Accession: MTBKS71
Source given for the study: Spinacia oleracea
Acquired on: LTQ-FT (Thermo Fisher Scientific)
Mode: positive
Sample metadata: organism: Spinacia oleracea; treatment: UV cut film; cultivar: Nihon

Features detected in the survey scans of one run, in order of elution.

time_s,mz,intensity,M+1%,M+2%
2611,552.882,1.3e4,-,-
2611,789.824,1.2e4,-,-
2611,394.917,9.7e3,-,-
2611,1382.154,9.3e3,-,-
2611,425.296,9.2e3,-,-
2611,1105.736,8.8e3,-,-
2611,502.620,8.8e3,-,-
2614,551.353,1.4e4,-,-
2614,671.466,9.1e3,-,-
2616,790.562,8.9e3,-,-
2618,541.616,1.1e4,-,-
2620,614.299,1.5e4,-,-
2620,551.854,9.7e3,-,-
2622,425.286,9.8e3,-,-
2622,789.814,8.5e3,-,-
2624,552.871,1.3e4,-,-
2624,502.613,9.1e3,-,-
2624,394.912,9.0e3,-,-
2624,460.730,8.8e3,-,-
2627,236.184,2.3e4,-,-
2627,423.275,1.3e4,28,-
2627,502.604,1.0e4,-,-
2627,394.902,1.0e4,-,-
2627,425.280,9.6e3,-,-
2629,309.998,1.8e4,-,-
2629,552.860,1.4e4,-,-
2629,921.420,9.8e3,-,-
2631,715.512,1.5e4,27,-
2631,614.278,1.4e4,-,-
2631,789.785,1.2e4,-,-
2631,401.290,1.0e4,-,-
2631,394.899,8.3e3,-,-
2635,614.296,1.7e4,-,-
2635,394.907,1.2e4,-,-
2636,691.095,1.3e4,-,-
2636,534.365,8.6e3,-,-
2638,614.314,1.5e4,-,-
2638,517.338,1.4e4,-,-
2638,789.825,1.3e4,-,-
2638,394.916,8.1e3,-,-
